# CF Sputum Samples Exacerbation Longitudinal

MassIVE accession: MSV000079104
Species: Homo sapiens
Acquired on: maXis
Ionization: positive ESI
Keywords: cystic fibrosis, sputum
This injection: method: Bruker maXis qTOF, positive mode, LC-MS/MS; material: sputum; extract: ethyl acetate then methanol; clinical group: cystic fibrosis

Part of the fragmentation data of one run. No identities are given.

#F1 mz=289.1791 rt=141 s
120.0824 100
129.1038 87
230.9357 46
121.0849 40
221.0993 39
174.8959 34
191.0820 32
198.0501 30
146.0630 28
150.0942 28
253.1199 28
209.9520 27
139.0936 26
192.9496 26
215.8129 26
228.1106 26
171.1438 26
102.0555 25
130.0664 25
272.1588 25
137.0800 25
171.0743 25

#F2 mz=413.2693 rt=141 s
334.8646 100
370.8807 76
350.8794 49
301.1497 48
296.1160 43
289.9396 39
332.1647 37
363.1037 36
227.1048 34
357.8441 34
314.7319 33
330.2126 33
111.0746 32
241.1383 32
281.9070 32
255.0169 31
370.4214 31
222.1030 31
302.9148 31
303.1366 31
340.8865 31
351.8832 31

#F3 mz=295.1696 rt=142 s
136.0759 100
120.0822 61
166.0874 56
182.0832 47
278.9094 46
165.0562 44
147.1136 43
270.9223 41
260.8950 32
123.0419 28
247.1124 27
254.0897 25
215.9006 24
241.9084 24
134.9414 23
221.0661 23
239.1583 23
245.9242 22
214.0768 21
147.0653 20
189.0741 19
201.0103 19

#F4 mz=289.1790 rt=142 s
120.0821 100
129.1049 75
246.9426 59
227.1078 38
147.1149 36
226.1271 34
167.1097 31
260.9432 31
224.9084 29
249.0456 28
232.9284 25
206.0862 24
272.9375 24
115.1234 24
136.0786 24
164.0750 24
165.0042 23
279.9091 23
104.9753 23
235.9559 23
91.0559 22
259.0787 22

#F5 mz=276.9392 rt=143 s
212.9226 100
230.9339 83
152.9538 80
162.9376 80
183.9148 79
196.0414 72
116.9355 67
170.9643 61
220.9389 55
97.9973 54
153.0771 53
188.0629 53
95.0255 53
107.0531 51
242.9216 51
183.9482 50
165.8972 49
210.9118 49
125.0064 47
149.9099 47
171.0353 47
222.9907 46

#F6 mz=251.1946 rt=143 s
234.9458 100
129.1056 99
243.1721 57
173.9313 56
120.0808 53
147.1125 52
118.0004 49
158.9315 47
198.9261 45
199.9338 42
130.1115 38
200.9415 38
197.9437 36
216.9401 36
110.0718 33
211.8956 33
194.9173 33
210.9516 33
197.1695 33
196.9425 32
246.1208 32
152.0791 31

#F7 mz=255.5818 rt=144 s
236.9490 100
200.9294 66
129.1032 55
194.9143 52
213.9269 45
218.9386 43
202.9250 41
240.9374 38
214.9250 37
234.9433 36
149.0340 36
130.0131 34
194.9319 33
201.9311 33
236.0018 33
175.0538 32
110.0722 31
250.0233 31
131.0864 30
153.0501 30
188.9674 30
231.9288 30

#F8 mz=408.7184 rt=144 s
244.1361 100
185.0901 78
273.1598 72
242.9216 67
263.1147 67
364.2043 55
116.0704 53
352.8791 52
368.8884 52
257.1315 50
316.8539 50
388.9045 50
304.9862 48
243.1543 46
244.0925 46
275.1679 46
296.1468 46
350.7380 45
227.9543 44
328.6882 44
311.8786 43
306.0089 41

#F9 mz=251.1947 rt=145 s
129.1032 100
234.9462 33
243.1710 32
141.1053 23
131.1160 18
216.9353 18
120.0805 16
182.9401 15
197.1646 15
118.0025 14
110.0712 14
242.1840 13
99.0462 13
198.9288 12
113.0952 12
212.9427 12
174.9327 12
239.9160 12
125.0687 11
127.0869 11
200.9284 11
240.1503 11

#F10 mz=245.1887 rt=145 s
228.0325 100
152.9541 69
199.9282 64
232.9422 58
115.0337 57
140.9635 55
103.0572 53
231.9379 53
163.1001 52
134.9494 50
222.9372 50
172.9510 50
97.9914 49
144.1093 49
230.9313 49
180.9516 47
182.9347 46
234.9390 46
191.9391 45
208.0659 45
110.0701 44
236.9536 44

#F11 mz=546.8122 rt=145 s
433.7635 100
546.8086 77
451.4957 58
244.1717 50
454.1935 43
434.2693 42
536.7391 37
472.3852 33
373.2921 32
415.9906 30
519.0213 30
115.9595 30
244.1484 29
489.2726 29
471.0004 29
345.4284 28
535.5594 28
473.2160 28
518.8309 28
349.7063 27
530.6152 27
433.7024 27

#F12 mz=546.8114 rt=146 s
433.7670 100
546.8145 71
227.1052 66
244.1652 53
526.2782 49
544.3041 42
199.1105 39
434.2682 36
342.2069 34
455.4880 34
361.1117 33
527.9871 32
155.0869 32
446.2883 31
514.7185 31
527.0044 31
259.0915 30
488.7670 30
244.1298 30
429.2625 30
486.6661 29
488.2128 29

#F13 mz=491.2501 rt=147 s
226.1253 100
337.1796 80
244.1329 60
245.0822 59
145.0951 57
240.1177 57
345.6944 56
230.1129 56
409.7188 55
289.1570 50
479.2351 50
372.2968 49
360.1006 49
439.2487 47
468.2672 46
379.6867 45
434.1169 45
419.4032 43
266.1740 42
269.1253 42
198.1285 41
409.2355 41

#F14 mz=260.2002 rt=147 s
200.9256 100
142.9857 67
170.0640 67
132.0805 66
212.9223 63
236.9523 63
109.9908 54
130.0909 53
234.9569 49
254.9565 43
181.1089 42
157.0197 39
172.8909 39
106.9646 39
124.9752 39
110.0722 37
133.9778 37
116.9668 35
167.1535 35
115.0549 35
159.0262 34
251.1196 34

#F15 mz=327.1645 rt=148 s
136.0775 100
129.1031 83
258.1467 62
102.0561 62
187.1102 60
252.0991 52
249.1084 46
147.1160 44
137.0805 40
110.0742 39
203.1008 30
240.1380 30
276.1638 30
213.1219 30
215.1059 30
91.0521 29
258.7137 29
130.0838 28
141.1077 26
229.0765 26
247.0803 26
293.0997 25

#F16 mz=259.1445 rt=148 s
170.0591 100
234.9425 96
236.9485 77
159.0923 73
132.0803 57
120.0818 56
130.0884 50
230.1098 46
198.9211 45
110.0700 44
200.9469 44
130.0665 43
218.9379 39
185.0979 36
160.0996 36
194.9112 36
200.9269 34
91.0559 29
178.0658 28
212.9311 28
129.1082 27
244.1685 27

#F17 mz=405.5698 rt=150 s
129.1037 100
279.1744 88
155.0849 87
115.0883 84
305.0940 76
161.0931 70
293.1724 69
231.1472 68
159.0794 65
207.1129 62
310.1759 62
314.1904 59
130.1049 58
186.1266 57
388.6976 57
102.0576 56
110.0730 55
361.8950 55
313.9486 53
244.1653 51
209.0517 51
222.1297 51

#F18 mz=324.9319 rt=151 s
130.0872 100
129.1047 75
212.1129 57
110.0725 56
199.0681 54
120.0841 54
147.1123 53
226.1183 52
213.0880 48
276.1625 45
213.1291 45
221.1415 43
286.1465 39
222.1238 38
234.1471 38
273.0986 38
241.1052 37
191.1183 35
270.1256 34
300.1812 34
118.0890 33
297.1649 33

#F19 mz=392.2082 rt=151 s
215.1415 100
133.0610 97
355.1896 97
281.1287 96
338.1500 72
263.1200 61
230.1394 56
307.1696 56
149.0238 54
267.1165 51
129.1057 45
233.1112 38
373.2012 38
322.1885 34
339.1537 31
368.1695 29
217.0872 29
213.1403 29
248.1550 29
229.1575 28
173.1003 28
167.0829 27

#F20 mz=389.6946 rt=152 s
355.1874 100
307.1700 78
133.0617 77
215.1422 62
354.1757 50
216.1423 47
171.1112 45
356.1522 44
149.0270 41
129.1022 38
354.6785 38
281.1250 36
312.9097 35
331.1725 32
110.0724 32
229.1575 30
199.1074 28
221.1029 26
308.1746 25
227.1121 24
230.1375 24
338.1505 24

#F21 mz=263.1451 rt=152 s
146.0609 100
216.9399 61
118.0671 50
110.0713 48
218.9423 46
198.9291 42
120.0825 40
130.0870 40
104.0618 39
103.0587 35
200.9256 35
123.0979 34
114.0645 31
152.9530 31
232.9422 31
113.1100 29
114.0943 29
171.0961 29
130.0713 28
158.9986 28
248.1450 28
158.0128 28

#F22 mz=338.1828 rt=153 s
129.1041 100
110.0737 99
120.0827 65
270.0991 61
319.1611 59
186.1275 55
294.9084 52
145.0989 51
167.0814 51
280.1002 50
157.1095 50
290.9041 49
127.0905 49
250.0579 45
241.1754 44
195.0813 44
263.8898 44
274.0862 43
169.1458 42
268.7256 42
293.6929 42
278.9025 41

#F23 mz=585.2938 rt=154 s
155.0833 100
252.1369 85
127.0874 52
323.2111 45
197.1304 32
235.1042 29
431.2155 23
585.2949 21
324.2091 21
169.1353 21
224.1412 20
253.1319 17
195.1146 17
410.2384 17
438.2388 16
147.1136 16
141.1039 16
392.6706 16
164.0801 16
396.8263 15
432.2249 15
228.1317 15

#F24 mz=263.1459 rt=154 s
120.0844 100
110.0728 76
130.0880 45
132.0810 39
192.0614 37
146.0603 36
234.9535 36
113.0741 36
151.0672 35
119.0524 34
130.0666 34
156.0885 34
116.0713 33
238.9306 32
129.0663 32
145.0018 32
174.0442 32
188.0780 32
137.0777 31
159.0538 31
108.0583 31
175.0486 31

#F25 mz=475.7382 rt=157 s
253.1337 100
156.0797 84
475.7357 80
129.1036 60
245.1132 43
472.2477 40
185.1284 39
254.1322 35
240.1337 33
243.1368 32
235.1215 31
395.2009 29
244.1386 28
358.1642 27
116.0725 26
339.6915 25
104.0536 25
357.1705 24
227.1063 24
404.7068 24
217.0900 23
362.1525 23

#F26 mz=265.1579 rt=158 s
120.0815 100
103.0547 20
110.0701 16
136.0784 14
121.0814 13
181.0299 13
113.0720 13
168.0346 10
130.1085 9
120.0325 9
169.0275 9
155.0657 9
147.0750 9
193.0353 9
214.0536 9
161.0201 8
192.0659 8
132.0795 8
166.0896 8
112.0142 8
115.0294 8
128.0712 8

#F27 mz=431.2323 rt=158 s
141.1035 100
229.1581 92
129.1027 59
341.1847 44
217.1250 41
227.1051 39
395.7155 37
387.2004 34
169.0989 31
197.1248 25
159.1165 25
201.0895 25
371.1304 24
224.1781 24
356.1557 24
155.0831 24
114.0560 23
116.0729 23
173.0941 23
353.1453 23
396.2156 23
185.1621 22

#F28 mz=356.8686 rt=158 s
244.1326 100
349.1966 89
129.1036 76
252.1401 73
126.0577 49
110.0725 48
136.0769 48
173.1274 47
244.1696 44
195.1125 34
156.0801 31
132.1029 30
98.0603 29
341.2188 29
155.0824 28
253.1421 28
312.8846 27
147.0761 26
283.1754 26
161.1015 25
215.1402 24
187.1151 24

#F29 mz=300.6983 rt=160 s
211.1230 100
136.0774 67
157.1346 63
183.1262 52
228.1485 52
246.1577 50
118.0879 49
115.0863 37
265.1349 32
189.1263 31
212.1221 31
110.0715 27
271.1952 26
282.1613 24
282.1184 23
186.1255 22
169.0996 22
113.0715 21
166.0950 21
213.1297 20
130.0865 20
185.1306 20

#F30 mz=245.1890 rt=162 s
120.0822 100
129.1044 35
103.0551 24
118.0676 14
181.0955 12
109.9950 9
102.0535 9
167.0814 9
217.1452 8
141.1077 8
146.0604 8
143.9994 8
161.1160 7
110.0691 7
125.9204 7
167.0300 7
91.0502 7
130.1064 7
195.9077 7
116.0798 7
121.0880 7
131.0158 7

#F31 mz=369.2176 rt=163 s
120.0812 100
129.1034 53
215.1414 30
331.1651 22
216.1391 16
130.0911 15
317.1019 14
165.0528 13
260.1961 12
136.0786 12
244.1313 12
245.1318 11
126.0924 11
147.1123 11
253.1531 10
103.0563 10
127.0923 10
199.1088 10
104.0525 10
137.0800 9
235.1063 9
217.1415 9

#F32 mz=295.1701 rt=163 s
136.0781 100
129.1039 65
119.0495 31
120.0810 19
91.0542 15
137.0812 12
112.0822 11
258.1506 11
116.0691 10
110.0720 10
185.1107 9
184.0994 8
194.1041 8
186.1329 8
150.0562 8
167.0583 8
131.0682 8
171.0613 7
270.1957 7
206.0858 7
98.0623 7
203.0930 7

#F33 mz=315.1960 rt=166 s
120.0816 100
110.0728 87
209.1419 83
129.1035 49
237.1385 32
166.0869 27
136.0759 16
210.1448 12
111.0762 12
238.1472 11
121.0850 10
271.1861 9
193.1459 8
228.1730 8
254.1621 8
103.0576 8
167.0939 8
265.1561 8
197.1269 8
215.1410 8
200.1783 7
277.0562 7

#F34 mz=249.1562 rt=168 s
129.1025 100
240.1391 28
241.1392 23
113.1057 22
193.0325 21
110.0260 19
130.1053 19
197.1269 18
223.1453 18
121.0872 17
243.1749 17
112.0858 17
222.1248 17
141.1029 16
132.0761 16
202.1263 16
234.9543 16
142.0952 15
247.0459 15
130.0676 15
184.0556 15
183.0612 14

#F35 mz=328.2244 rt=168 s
229.1581 100
120.0816 46
215.1400 29
169.1339 14
230.1596 11
328.2292 10
197.1276 10
129.1032 9
256.1339 8
182.0878 7
270.1968 7
165.0583 6
183.1488 6
218.0759 6
116.0682 6
113.0741 5
172.1093 4
216.1387 4
285.0770 4
157.1120 4
110.0694 4
291.0624 4

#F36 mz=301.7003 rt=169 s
173.1323 100
129.1041 53
130.0867 46
147.1155 45
143.1200 40
157.1337 39
260.2022 36
120.0818 34
143.0855 31
187.0685 26
204.1374 24
136.0762 23
159.0937 23
242.1944 23
186.1573 22
225.1076 22
132.1033 21
115.0872 20
197.1269 17
242.1406 17
274.1389 17
156.0766 17

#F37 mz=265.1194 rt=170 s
120.0823 100
116.0727 41
110.0716 25
121.0878 21
129.1002 15
151.1210 14
216.9459 14
207.0194 13
119.0773 12
117.0741 12
219.0792 12
103.0551 12
115.0529 12
138.0511 12
113.0713 11
154.9914 11
137.9950 11
197.1308 11
240.0733 11
188.0602 11
238.0578 11
172.0910 11

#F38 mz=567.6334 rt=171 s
203.1037 100
231.1013 88
239.1133 83
549.2557 81
565.3122 69
120.0790 67
412.1838 62
380.1717 58
318.1234 58
565.8121 58
249.1273 56
286.1410 50
129.1025 49
479.6625 47
240.1368 46
392.1845 46
402.2324 46
215.1440 44
425.0424 44
453.6805 44
447.6710 43
334.6576 42

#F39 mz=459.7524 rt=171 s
272.1641 100
215.1409 91
185.0943 86
203.1037 63
229.1573 50
243.1360 46
233.1506 44
157.0997 41
130.0868 40
175.1080 40
217.1225 38
273.1635 37
201.1220 35
457.7870 35
401.2431 35
136.0753 34
428.7368 33
132.1042 31
115.0878 30
231.1766 30
344.1794 29
129.0997 29

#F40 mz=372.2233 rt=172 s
129.1037 100
173.1297 66
229.1555 53
120.0819 23
201.1247 16
174.1369 16
136.0765 15
166.0890 14
260.2024 14
128.1083 13
203.0717 12
315.1762 12
240.1359 11
130.1074 11
185.0570 10
110.0727 10
226.1660 10
186.1256 9
157.1346 9
102.0555 9
297.1575 9
127.0529 8

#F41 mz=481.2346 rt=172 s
136.0785 100
201.1237 63
110.0731 38
435.7065 24
169.1024 23
130.1039 22
113.0729 22
141.1053 22
129.1037 22
189.0878 22
186.0986 21
183.1167 21
137.0800 20
263.1088 20
295.1715 20
111.0621 19
273.1348 18
129.0663 18
352.0848 17
219.1352 17
437.2116 17
253.1627 16

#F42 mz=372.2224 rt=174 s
173.1310 100
229.1573 66
129.1039 62
251.1553 38
120.0813 35
145.0593 34
143.1213 33
201.1268 32
202.1326 29
186.1321 29
166.0872 27
132.1015 26
260.2017 24
159.1136 24
195.0785 23
215.1453 23
228.1377 22
230.1560 22
370.1606 21
146.0606 21
110.0732 21
187.1072 19

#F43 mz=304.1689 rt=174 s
146.0619 100
188.0718 44
129.1059 35
120.0812 27
159.0922 26
110.0728 24
103.0552 24
144.0794 20
189.0806 19
100.0248 18
210.0398 16
265.1198 16
115.0614 16
255.8916 16
187.0164 16
204.9144 15
165.0817 15
141.0368 14
114.0369 14
201.0695 14
278.0509 14
225.1625 14

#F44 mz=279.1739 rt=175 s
120.0824 100
103.0554 15
121.0855 14
136.0773 11
91.0545 9
129.1054 8
224.0440 8
104.0577 7
110.0728 6
179.0498 6
167.0737 6
256.0477 5
235.1171 5
115.0892 5
155.9940 5
197.0806 5
134.9438 5
160.9999 5
236.0752 5
169.0319 5
130.0873 5
152.0063 5

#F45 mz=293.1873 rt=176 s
244.1693 100
147.1136 60
201.1293 49
129.1031 41
130.0861 39
202.1301 36
115.0849 30
110.0733 29
229.1281 29
226.1595 27
209.1307 24
131.0864 24
227.1438 22
116.0970 21
260.0952 20
132.0795 20
217.0719 20
289.1472 19
236.1211 19
261.9214 19
230.1207 18
227.0538 18

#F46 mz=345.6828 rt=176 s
171.0767 100
129.1021 87
130.0892 69
219.0822 68
170.0628 60
216.1376 48
147.1141 44
240.1396 43
269.1256 39
159.0898 38
201.1281 37
173.1304 35
167.0873 33
187.1089 33
154.0541 32
286.1547 32
143.0457 31
258.1455 31
131.0690 30
324.6560 30
219.1562 28
264.0774 28

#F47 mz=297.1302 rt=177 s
120.0816 100
110.0714 90
129.1035 87
130.0653 58
185.0186 53
176.0849 50
278.9075 47
120.0552 42
116.0841 39
151.0167 39
199.1074 39
275.9046 37
279.0972 37
137.9880 34
114.1113 33
119.0469 33
115.0883 33
260.1690 33
277.1026 33
167.1200 32
214.1438 32
93.0685 31

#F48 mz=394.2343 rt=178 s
120.0821 100
129.1033 83
166.0881 71
215.1422 61
279.1367 61
136.0747 46
185.1669 43
292.1091 42
313.1996 39
343.2459 38
249.1304 37
165.0561 35
229.1199 34
282.1811 34
110.0725 33
229.1558 33
265.1602 33
333.1720 33
201.1251 32
336.7006 32
147.1126 31
198.0844 30

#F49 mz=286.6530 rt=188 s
217.0887 100
245.0768 85
227.0692 66
155.0824 58
199.0757 56
130.0645 36
234.9313 30
204.0777 29
120.0807 28
244.9203 28
187.0463 26
265.0874 26
144.0842 26
217.1541 26
218.0869 26
232.0986 26
130.1038 25
132.1035 25
159.0939 25
233.1093 25
247.1303 25
276.1956 24

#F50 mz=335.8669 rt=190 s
120.0815 100
129.1023 57
136.0762 56
129.0686 38
303.1193 30
103.0579 24
244.1323 23
268.0931 21
296.1400 21
328.1378 21
110.0710 21
165.0591 20
264.1032 19
233.8939 19
312.1422 19
206.0641 18
233.1640 18
273.1151 18
151.1087 18
101.0748 18
182.0896 18
315.1275 18

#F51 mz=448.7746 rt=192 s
448.7752 100
392.2298 57
392.7363 42
173.1301 29
215.1419 24
243.1381 21
136.0759 20
104.0541 19
318.1543 19
318.7083 18
120.0821 18
319.2081 17
216.1450 17
278.1655 16
116.0734 16
280.1689 15
129.1026 15
201.1271 14
369.7226 14
274.1257 14
200.1441 14
113.0741 14

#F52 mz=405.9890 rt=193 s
120.0813 100
132.1030 34
143.1195 33
249.1311 27
110.0704 23
136.0766 22
130.1048 21
187.1465 21
351.1369 21
289.1590 19
245.0885 19
166.0881 18
215.1424 18
121.0851 18
119.0490 18
217.1335 18
157.0971 17
297.1168 17
182.0813 17
315.0971 17
192.1073 16
231.1061 16

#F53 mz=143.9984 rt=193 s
124.9730 100
120.9435 85
97.9894 50
142.0691 50
105.0039 49
116.0027 49
116.9327 46
104.0049 44
134.9409 21
130.0631 20

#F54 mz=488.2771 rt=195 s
201.1259 100
242.1526 47
243.1365 38
101.0724 23
215.1408 22
197.1306 21
229.1224 15
156.1020 15
132.1019 10
120.0832 10
231.1163 9
260.1654 8
200.1419 8
202.1281 8
217.1375 7
129.1055 7
110.0725 7
159.0918 7
183.1165 6
187.1433 6
233.1016 6
230.1322 6

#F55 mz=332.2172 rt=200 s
235.1229 100
209.1040 48
110.0730 42
306.1585 33
307.1643 22
330.1929 21
236.1275 21
166.0639 19
120.0829 19
207.1246 18
138.0675 18
219.0917 17
132.1039 17
130.0646 15
265.0712 13
219.0292 12
242.1933 12
288.1507 12
303.0811 12
269.0618 12
281.7367 11
303.1920 11

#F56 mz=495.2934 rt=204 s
129.1057 100
173.1306 73
217.0842 44
234.1254 41
189.0878 40
295.1702 39
205.0996 39
312.1578 38
118.0861 37
132.1024 37
279.1782 37
241.1494 37
217.1344 36
103.0532 36
120.0818 36
482.8569 33
430.7399 31
215.1399 31
207.1178 30
171.1146 29
233.1610 29
336.1739 29

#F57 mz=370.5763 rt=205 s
235.1230 100
157.1356 74
236.1207 33
120.0827 32
239.1522 31
207.1313 30
166.0633 29
307.1675 29
306.1529 26
132.1029 24
102.0535 23
284.1261 21
166.0899 19
353.6887 18
103.0431 18
365.1985 17
147.1145 17
288.6939 17
322.1293 16
284.0799 16
201.1260 16
247.0803 16

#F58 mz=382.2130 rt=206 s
120.0814 100
201.1271 57
129.1030 52
243.1598 39
121.0847 35
130.0880 32
136.0763 32
297.1957 31
271.1552 31
159.0914 29
272.1348 27
327.2070 26
264.0612 25
277.1180 24
298.1819 23
317.1551 23
130.0676 23
354.8499 22
263.7702 22
182.0851 22
252.1393 22
160.0996 22

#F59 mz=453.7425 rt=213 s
173.1302 100
201.1263 19
351.7078 12
174.1330 12
413.2696 11
293.1596 11
401.2308 10
279.1656 10
118.0870 9
254.1623 8
230.0806 8
229.1561 7
157.0622 7
215.1410 6
136.0730 6
202.0819 6
363.7867 6
265.1548 6
382.1766 6
187.1434 5
348.1747 5
352.2005 5

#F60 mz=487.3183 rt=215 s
243.1359 100
215.1411 97
199.1823 64
129.1023 60
110.0722 48
143.1181 32
197.1287 29
244.1357 29
130.0481 27
227.1799 27
136.0781 26
365.6628 26
173.1283 26
202.0850 25
242.1427 25
254.1514 24
170.0633 23
144.0830 22
198.1138 21
454.2020 21
347.1728 21
295.1237 20

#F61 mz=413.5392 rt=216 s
245.1909 100
301.1455 90
258.7989 80
127.0878 78
209.0956 72
226.1172 67
143.1223 63
129.1065 58
158.0912 58
216.1522 58
136.0761 56
116.0801 55
187.0926 52
402.2204 52
332.6655 51
199.7679 50
368.1345 50
120.0799 49
232.1107 49
405.2235 49
229.1618 49
401.2073 49

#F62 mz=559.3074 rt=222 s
242.1488 100
229.1548 81
229.1191 76
201.1279 71
129.1029 65
166.0886 64
215.1406 62
297.1605 61
511.1932 59
556.2633 53
426.2775 50
216.1074 49
427.2387 49
483.2083 49
517.2184 47
189.1261 47
542.2817 47
356.2421 46
187.1114 46
365.6681 46
481.6506 46
524.6405 46

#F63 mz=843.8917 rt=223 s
229.1562 100
841.3730 38
532.8870 31
618.7153 26
587.7766 25
793.1886 23
620.7664 23
830.7274 23
608.3780 22
771.5129 22
530.5970 22
733.8637 22
528.1701 21
653.3284 21
254.1519 21
524.3306 21
762.3805 21
770.3194 21
168.1198 21
563.3089 21
599.6962 21
772.6189 21
